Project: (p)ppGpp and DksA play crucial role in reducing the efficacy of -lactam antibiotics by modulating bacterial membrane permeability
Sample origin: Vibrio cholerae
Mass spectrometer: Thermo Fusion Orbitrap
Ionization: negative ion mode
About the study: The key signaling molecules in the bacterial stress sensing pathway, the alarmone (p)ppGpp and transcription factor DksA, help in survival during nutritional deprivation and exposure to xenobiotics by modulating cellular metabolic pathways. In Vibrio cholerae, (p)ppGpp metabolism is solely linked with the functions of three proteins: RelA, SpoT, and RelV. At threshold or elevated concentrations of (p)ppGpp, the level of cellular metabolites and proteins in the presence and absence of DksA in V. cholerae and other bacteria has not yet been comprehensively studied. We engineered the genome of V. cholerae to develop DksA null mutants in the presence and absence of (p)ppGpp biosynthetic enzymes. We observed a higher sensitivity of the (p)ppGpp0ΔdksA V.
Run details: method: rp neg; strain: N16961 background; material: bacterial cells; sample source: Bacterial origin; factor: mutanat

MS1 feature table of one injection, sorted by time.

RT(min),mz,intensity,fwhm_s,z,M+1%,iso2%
11.28,705.4717,8.5e3,34,-,-,-
11.28,615.0087,7.9e3,31,-,-,-
11.28,99.0086,7.7e3,66,-,-,-
11.28,205.0094,7.3e3,46,-,-,-
11.28,527.0142,6.3e3,16,-,-,-
11.28,545.0246,5.6e3,9,-,-,-
11.31,373.0105,3.4e4,68,-,-,-
11.31,358.9948,3.0e4,96,-,-,-
11.31,349.2418,2.6e4,14,-,-,-
11.31,487.0196,1.5e4,73,-,-,-
11.31,437.0230,1.5e4,64,-,-,-
11.31,332.9980,1.1e4,73,-,-,-
11.31,420.9919,8.1e3,52,-,-,-
11.31,483.0451,7.7e3,53,-,-,-
11.31,205.0294,7.4e3,48,-,-,-
11.31,663.4248,7.2e3,28,-,-,-
11.31,317.0028,7.0e3,64,-,-,-
11.31,388.9856,6.9e3,41,-,-,-
11.31,617.0046,6.9e3,20,-,-,-
11.31,777.5046,6.8e3,7,-,-,-
11.31,691.4560,6.4e3,12,-,-,-
11.31,761.5335,6.1e3,14,-,-,-
11.31,525.0180,5.8e3,27,-,-,-
11.31,488.9983,5.8e3,12,-,-,-
11.31,229.1083,5.7e3,12,-,-,-
11.31,704.5149,5.7e3,12,-,-,-
11.31,295.1375,5.2e3,25,-,-,-
11.34,286.9964,1.3e4,98,-,-,-
11.34,501.0357,9.5e3,59,-,-,-
11.34,497.0241,8.7e3,25,-,-,-
11.34,238.9949,8.6e3,91,-,-,-
11.34,174.9987,7.7e3,68,-,-,-
11.34,171.0662,7.5e3,48,-,-,-
11.34,613.0122,7.5e3,25,-,-,-
11.34,531.0263,7.2e3,28,-,-,-
11.34,379.0009,7.0e3,41,-,-,-
11.34,392.9971,6.9e3,23,-,-,-
11.34,631.0200,6.8e3,12,-,-,-
11.34,399.0262,6.7e3,34,-,-,-
11.34,563.0152,6.5e3,36,-,-,-
11.34,267.0100,6.5e3,18,-,-,-
11.34,236.9957,6.5e3,25,-,-,-
11.34,595.0219,5.4e3,23,-,-,-
11.37,376.9855,1.4e4,66,-,-,-
11.37,307.1951,1.4e4,11,-,-,-
11.37,91.0131,1.0e4,50,-,-,-
11.37,418.9960,9.3e3,103,-,-,-
11.37,515.0144,9.0e3,55,-,-,-
11.37,499.0199,8.9e3,55,-,-,-
11.37,337.0095,8.3e3,48,-,-,-
11.37,597.0178,8.2e3,41,-,-,-
11.37,502.9949,7.8e3,57,-,-,-
11.37,437.0035,7.5e3,69,-,-,-
11.37,669.0174,7.3e3,27,-,-,-
11.37,572.9981,7.0e3,37,-,-,-
11.37,375.0066,6.6e3,9,-,-,-
11.37,380.9989,6.3e3,11,-,-,-
11.37,463.0219,6.2e3,12,-,-,-
11.37,137.0355,6.2e3,35,-,-,-
11.37,400.9856,5.9e3,23,-,-,-
11.37,511.0018,5.1e3,11,-,-,-
11.37,611.0143,4.8e3,11,-,-,-
11.40,247.0009,1.2e4,98,-,-,-
11.40,490.9947,1.1e4,62,-,-,-
11.40,452.9979,1.1e4,85,-,-,-
11.40,674.4761,1.1e4,20,-,-,-
11.40,651.0264,9.4e3,54,-,-,-
11.40,367.0198,8.4e3,94,-,-,-
11.40,207.0051,8.3e3,46,-,-,-
11.40,583.0389,8.2e3,51,-,-,-
11.40,633.4505,8.0e3,38,-,-,-
11.40,397.0104,7.8e3,52,-,-,-
11.40,777.5960,7.2e3,28,-,-,-
11.40,579.0077,7.1e3,18,-,-,-
11.40,269.0020,7.1e3,48,-,-,-
11.40,242.9863,6.8e3,71,-,-,-
11.40,533.0421,6.8e3,20,-,-,-
11.40,645.0188,6.6e3,14,-,-,-
11.40,406.9955,6.5e3,43,-,-,-
11.40,581.0056,6.4e3,23,-,-,-
11.40,329.0038,6.0e3,27,-,-,-
11.40,216.9930,5.6e3,11,-,-,-
11.40,480.9924,5.4e3,12,-,-,-
11.40,826.4786,5.3e3,20,-,-,-
11.40,589.0301,5.2e3,11,-,-,-
11.43,423.0073,2.2e4,92,-,-,-
11.43,788.4182,1.5e4,25,1,70,-
11.43,300.9920,1.3e4,44,-,-,-
11.43,319.0027,1.2e4,37,-,-,-
11.43,315.0073,1.1e4,92,-,-,-
11.43,256.9856,1.0e4,69,-,-,-
11.43,447.0076,8.5e3,85,-,-,-
11.43,513.0184,7.8e3,78,-,-,-
11.43,529.0110,6.3e3,28,-,-,-
11.43,371.0148,6.3e3,27,-,-,-
11.43,235.0000,6.3e3,21,-,-,-
11.43,195.0050,4.8e3,11,-,-,-
11.46,549.0170,7.9e3,83,-,-,-
11.46,413.0048,7.4e3,28,-,-,-
11.46,331.0023,7.1e3,52,-,-,-
11.46,693.3262,6.4e3,12,-,-,-
11.46,469.0110,5.1e3,14,-,-,-
11.49,443.2476,3.6e4,9,-,-,-
11.49,255.0063,6.9e3,20,-,-,-
11.52,353.2157,2.7e4,39,-,-,-
11.52,551.2605,2.5e4,9,-,-,-
11.52,173.9261,1.7e4,35,-,-,-
11.52,320.9981,1.4e4,69,-,-,-
11.52,250.9950,1.3e4,98,-,-,-
11.52,319.0387,8.4e3,85,-,-,-
11.52,463.0019,7.1e3,52,-,-,-
11.52,633.0359,6.9e3,55,-,-,-
11.52,265.0107,6.5e3,30,-,-,-
11.55,662.4667,2.6e4,12,-,-,-
11.55,408.1910,1.6e4,20,-,-,-
11.55,129.9362,1.5e4,30,-,-,-
11.55,162.9987,1.3e4,101,-,-,-
11.55,692.5031,9.8e3,18,-,-,-
11.55,369.0355,9.7e3,94,-,-,-
11.55,465.0179,9.5e3,83,-,-,-
11.55,747.4552,8.8e3,36,-,-,-
11.55,451.0021,8.6e3,71,-,-,-
11.55,173.0819,8.3e3,48,-,-,-
11.55,683.7091,6.8e3,12,-,-,-
11.55,584.9984,5.8e3,27,-,-,-
11.58,505.0104,2.0e4,62,-,-,-
11.58,218.9887,1.8e4,28,-,-,-
11.58,268.9857,1.1e4,124,-,-,-
11.58,336.9935,1.1e4,69,-,-,-
11.58,224.9957,1.1e4,62,-,-,-
11.58,303.0074,1.1e4,75,-,-,-
11.58,433.0116,8.8e3,84,-,-,-
11.58,208.9843,8.0e3,94,-,-,-
11.58,729.4523,8.0e3,12,-,-,-
11.58,565.0115,8.0e3,50,-,-,-
11.58,289.0082,7.8e3,91,-,-,-
11.58,547.0209,7.6e3,18,-,-,-
11.58,426.9824,7.4e3,25,-,-,-
11.58,464.9982,7.1e3,80,-,-,-
11.58,803.4765,7.0e3,23,-,-,-
11.58,221.0043,5.6e3,16,-,-,-
11.61,326.9886,2.5e4,71,-,-,-
11.61,355.0199,2.4e4,91,-,-,-
11.61,387.0262,1.5e4,68,-,-,-
11.61,133.9234,1.5e4,75,-,-,-
11.61,255.0263,1.3e4,101,-,-,-
11.61,469.0291,1.2e4,89,-,-,-
11.61,356.9994,1.1e4,37,-,-,-
11.61,288.9919,1.0e4,92,-,-,-
11.61,383.0150,9.2e3,87,-,-,-
11.61,188.9980,9.1e3,69,-,-,-
11.61,301.0120,8.5e3,51,-,-,-
11.61,389.0053,8.1e3,53,-,-,-
11.64,117.9189,2.3e4,50,-,-,-
11.64,128.9496,2.1e4,55,-,-,-
11.64,746.4525,1.9e4,37,-,-,-
11.64,337.0295,1.7e4,66,-,-,-
11.64,368.9996,1.5e4,64,-,-,-
11.64,132.9424,1.5e4,50,-,-,-
11.64,155.0097,1.4e4,91,-,-,-
11.64,102.9318,1.3e4,57,-,-,-
11.64,306.9986,1.1e4,68,-,-,-
11.64,419.0324,1.1e4,41,-,-,-
11.64,253.0106,9.6e3,87,-,-,-
11.64,204.9930,8.9e3,68,-,-,-
11.64,333.0183,8.9e3,62,-,-,-
11.64,581.0230,8.9e3,39,-,-,-
11.64,417.0168,8.7e3,66,-,-,-
11.64,702.4723,8.3e3,11,-,-,-
11.64,548.9992,8.1e3,78,-,-,-
11.64,227.0113,8.1e3,83,-,-,-
11.64,348.9928,7.6e3,54,-,-,-
11.64,210.9999,7.3e3,46,-,-,-
11.64,545.0248,5.8e3,18,-,-,-
11.64,204.9894,5.6e3,20,-,-,-
11.67,745.5577,3.1e4,23,1,24,-
11.67,730.5033,2.5e4,25,1,59,-
11.67,367.2314,2.5e4,14,-,-,-
11.67,313.1759,2.2e4,25,-,-,-
11.67,703.5119,2.1e4,41,-,-,-
11.67,303.2001,2.0e4,15,-,-,-
11.67,305.0232,1.6e4,69,-,-,-
11.67,245.0017,1.6e4,50,-,-,-
11.67,802.4728,1.5e4,27,-,-,-
11.67,191.0137,1.4e4,94,-,-,-
11.67,271.0012,1.2e4,91,-,-,-
11.67,118.9924,1.2e4,50,-,-,-
11.67,127.0011,1.0e4,98,-,-,-
11.67,230.9862,9.5e3,64,-,-,-
11.67,892.4550,7.9e3,18,-,-,-
11.67,317.0232,7.9e3,44,-,-,-
11.67,870.4607,7.8e3,11,-,-,-
11.67,306.9825,7.5e3,12,-,-,-
11.67,659.4660,7.4e3,28,-,-,-
11.67,445.0112,7.0e3,38,-,-,-
11.67,168.9917,6.0e3,18,-,-,-
11.67,205.0094,5.8e3,18,-,-,-
11.70,662.4780,3.3e4,25,-,-,-
11.70,452.2786,2.8e4,11,-,-,-
11.70,722.5069,2.6e4,39,1,41,-
11.70,775.5508,2.6e4,50,1,46,-
11.70,159.9792,2.4e4,59,-,-,-
11.70,784.5121,2.2e4,20,1,56,-
11.70,82.9540,1.9e4,48,-,-,-
11.70,223.0200,1.7e4,91,-,-,-
11.70,440.9979,1.7e4,69,-,-,-
11.70,168.9893,1.7e4,99,-,-,-
11.70,283.0013,1.3e4,69,-,-,-
11.70,475.1750,1.2e4,16,-,-,-
11.70,152.9968,1.1e4,60,-,-,-
11.70,272.9806,1.1e4,50,-,-,-
11.70,253.1447,1.1e4,82,-,-,-
11.70,344.9792,1.0e4,73,-,-,-
11.70,387.1147,9.6e3,53,-,-,-
11.70,233.0044,8.9e3,89,-,-,-
11.70,449.0231,8.9e3,85,-,-,-
11.70,299.1598,8.5e3,32,-,-,-
11.70,540.9919,8.3e3,41,-,-,-
11.70,206.9886,8.1e3,114,-,-,-
11.70,146.9873,7.7e3,44,-,-,-
11.70,287.0326,7.2e3,60,-,-,-
11.73,113.9261,3.5e4,68,-,-,-
11.73,130.9835,3.1e4,48,-,-,-
11.73,98.9390,2.4e4,55,-,-,-
11.73,813.4904,2.2e4,20,-,-,-
11.73,146.9233,2.2e4,39,-,-,-
11.73,180.9893,2.2e4,105,-,-,-
11.73,254.9899,1.4e4,60,-,-,-
11.73,469.1583,1.2e4,16,-,-,-
11.73,385.0105,1.2e4,66,-,-,-
11.73,386.9900,1.2e4,78,-,-,-
11.73,749.5242,9.9e3,52,-,-,-
11.73,236.9993,9.8e3,64,-,-,-
11.73,173.0031,9.4e3,94,-,-,-
11.73,700.4927,9.4e3,37,-,-,-
11.73,713.4381,8.8e3,39,-,-,-
11.73,137.0243,7.9e3,52,-,-,-
11.73,148.9187,7.7e3,25,-,-,-
11.73,533.0049,7.5e3,34,-,-,-
11.73,130.9288,7.4e3,23,-,-,-
11.73,468.9925,7.3e3,39,-,-,-
11.73,128.9967,7.1e3,57,-,-,-
11.73,730.5394,6.4e3,14,-,-,-
11.73,424.1779,6.4e3,12,-,-,-
11.73,691.4560,6.2e3,18,-,-,-
11.73,380.1598,6.1e3,18,-,-,-
11.73,92.9955,5.6e3,15,-,-,-
11.76,159.0074,2.0e4,94,-,-,-
11.76,886.4381,1.9e4,16,1,47,-
11.76,114.9339,1.7e4,80,-,-,-
11.76,773.4710,1.5e4,39,-,-,-
11.76,212.9956,1.4e4,60,-,-,-
11.76,192.9894,1.4e4,101,-,-,-
11.76,200.9981,1.2e4,96,-,-,-
11.76,170.9874,1.1e4,114,-,-,-
11.76,619.4350,1.0e4,23,-,-,-
11.76,133.0080,7.9e3,87,-,-,-
11.76,246.9812,7.0e3,36,-,-,-
11.76,828.4887,5.7e3,14,-,-,-
11.78,160.9762,3.7e4,46,-,-,-
11.78,850.4832,1.7e4,20,-,-,-
11.78,849.4450,1.5e4,16,-,-,-
11.78,777.5039,1.5e4,18,-,-,-
11.78,912.4544,1.4e4,16,-,-,-
11.78,218.9885,1.3e4,9,-,-,-
11.78,139.0763,1.2e4,30,-,-,-
11.78,222.9836,1.1e4,75,-,-,-
11.78,455.1426,1.0e4,18,-,-,-
11.78,814.4372,9.9e3,20,-,-,-
11.78,673.4825,8.9e3,46,-,-,-
11.78,772.4679,8.3e3,16,-,-,-
11.78,954.4257,8.3e3,9,-,-,-
11.78,112.9713,5.3e3,14,-,-,-
11.82,844.4664,2.9e4,16,1,48,30
11.82,118.9267,1.1e4,78,-,-,-
11.82,212.9793,1.1e4,57,-,-,-
11.82,322.8870,8.9e3,27,-,-,-
11.82,447.1438,7.3e3,16,-,-,-
11.85,178.9489,3.8e4,32,-,-,-
11.85,278.9079,1.6e4,21,-,-,-
11.85,218.9824,1.6e4,27,-,-,-
11.85,150.9987,9.3e3,91,-,-,-
11.85,855.4618,8.3e3,18,-,-,-
11.85,279.8668,7.9e3,21,-,-,-
11.85,272.9591,7.5e3,21,-,-,-
11.88,434.8720,2.7e4,14,-,-,-
11.88,356.9241,2.6e4,27,-,-,-
11.88,328.8808,1.9e4,21,-,-,-
11.88,164.8361,1.6e4,18,-,-,-
11.88,170.8708,1.4e4,23,-,-,-
11.88,396.8682,1.1e4,25,-,-,-
11.88,205.8397,1.1e4,12,-,-,-
11.88,441.1268,1.1e4,23,-,-,-
11.88,260.9023,1.1e4,23,-,-,-
11.88,308.9072,1.0e4,17,-,-,-
11.88,396.1464,9.5e3,19,-,-,-
11.88,799.4863,9.2e3,13,-,-,-
11.88,418.8946,9.0e3,20,-,-,-
11.88,201.8892,8.7e3,18,-,-,-
11.88,560.8182,8.5e3,12,-,-,-
11.88,145.9235,8.3e3,19,-,-,-
11.88,281.8638,6.9e3,9,-,-,-
11.88,132.9817,6.1e3,16,-,-,-
11.91,294.8854,3.1e4,19,-,-,-
11.91,570.8471,3.0e4,20,-,-,-
11.91,502.8596,3.0e4,16,-,-,-
11.91,799.4540,2.5e4,30,-,-,-
11.91,362.8728,2.1e4,18,-,-,-
11.91,305.9268,2.1e4,21,-,-,-
11.91,189.8580,1.5e4,25,-,-,-
11.91,216.9372,1.4e4,35,-,-,-
11.91,233.8611,1.3e4,16,-,-,-
11.91,296.8824,1.1e4,18,-,-,-
11.91,218.9888,1.1e4,11,-,-,-
11.91,797.4382,1.0e4,30,-,-,-
11.91,486.8821,1.0e4,19,-,-,-
11.91,320.8489,9.7e3,18,-,-,-
11.91,154.8984,8.7e3,25,-,-,-
11.91,235.8583,8.6e3,18,-,-,-
11.91,318.8520,8.2e3,16,-,-,-
11.91,587.8374,7.7e3,20,-,-,-
11.91,813.4690,7.7e3,25,-,-,-
11.91,410.1621,7.5e3,9,-,-,-
11.91,328.8898,7.2e3,21,-,-,-
11.91,500.8447,6.8e3,23,-,-,-
11.91,451.8624,6.2e3,9,-,-,-
11.91,700.8052,6.0e3,9,-,-,-
11.93,181.9174,3.0e4,27,-,-,-
11.93,389.8918,3.0e4,23,-,-,-
11.93,138.8708,2.5e4,18,-,-,-
11.93,638.8345,2.2e4,20,-,-,-
11.93,424.9116,2.1e4,32,-,-,-
11.93,182.8609,1.8e4,20,-,-,-
11.93,148.9496,1.8e4,44,-,-,-
11.93,158.9284,1.7e4,37,-,-,-
11.93,184.8578,1.6e4,16,-,-,-
11.93,554.8694,1.2e4,16,-,-,-
11.93,268.9071,1.2e4,27,-,-,-
11.93,492.8991,1.1e4,37,-,-,-
11.93,899.5070,1.1e4,23,1,69,-
11.93,320.8865,1.1e4,32,-,-,-
11.93,519.8500,9.8e3,16,-,-,-
11.93,207.8368,9.4e3,16,-,-,-
11.93,136.9323,9.3e3,20,-,-,-
11.93,246.9366,9.3e3,32,-,-,-
11.93,311.8756,7.6e3,14,-,-,-
11.93,432.8572,7.4e3,18,-,-,-
11.93,332.8765,6.5e3,12,-,-,-
11.93,218.9345,5.9e3,32,-,-,-
11.96,208.9365,3.4e4,32,-,-,-
11.96,138.8690,3.1e4,16,-,-,-
11.96,457.8793,2.7e4,23,-,-,-
11.96,873.4908,2.5e4,25,1,42,-
11.96,430.8603,2.2e4,21,-,-,-
11.96,182.8589,2.2e4,23,-,-,-
11.96,498.8477,2.0e4,20,-,-,-
11.96,199.8489,1.8e4,18,-,-,-
11.96,140.8678,1.4e4,18,-,-,-
11.96,198.9316,1.3e4,35,-,-,-
11.96,201.8481,1.2e4,14,-,-,-
11.96,706.8220,1.1e4,21,-,-,-
11.96,276.9240,1.0e4,37,-,-,-
11.96,379.8631,8.3e3,18,-,-,-
11.96,628.8056,8.3e3,9,-,-,-
11.96,447.8504,8.0e3,19,-,-,-
11.96,373.9143,7.8e3,20,-,-,-
11.96,126.8808,7.7e3,12,-,-,-
11.96,655.8246,7.5e3,12,-,-,-
11.96,156.8955,7.0e3,16,-,-,-
11.96,189.9315,6.4e3,57,-,-,-
11.96,222.8860,5.7e3,11,-,-,-
11.99,576.8640,3.4e4,32,-,-,-
11.99,200.9196,2.6e4,34,-,-,-
11.99,234.9119,1.9e4,25,-,-,-
11.99,188.8938,1.8e4,28,-,-,-
11.99,202.9184,1.6e4,34,-,-,-
11.99,199.8510,1.6e4,12,-,-,-
11.99,249.9050,1.6e4,28,-,-,-
11.99,524.8501,1.5e4,25,-,-,-
11.99,370.8869,1.3e4,37,-,-,-
11.99,338.8941,1.2e4,30,-,-,-
11.99,167.9317,1.1e4,25,-,-,-
11.99,146.9008,1.1e4,25,-,-,-
11.99,330.8776,1.0e4,21,-,-,-
11.99,634.8228,9.1e3,30,-,-,-
11.99,358.8610,8.9e3,28,-,-,-
11.99,464.8557,8.6e3,21,-,-,-
11.99,469.2842,8.3e3,18,-,-,-
11.99,112.9397,7.8e3,32,-,-,-
11.99,515.8381,7.5e3,19,-,-,-
11.99,388.8747,7.4e3,34,-,-,-
11.99,290.8736,7.4e3,25,-,-,-
11.99,474.8690,6.9e3,19,-,-,-
11.99,319.8896,6.8e3,16,-,-,-
11.99,441.9018,6.7e3,14,-,-,-
12.02,156.9296,2.4e4,34,-,-,-
12.02,871.4753,2.3e4,23,1,52,-
12.02,436.8772,2.2e4,32,-,-,-
12.02,525.8667,1.8e4,25,-,-,-
12.02,190.8908,1.5e4,25,-,-,-
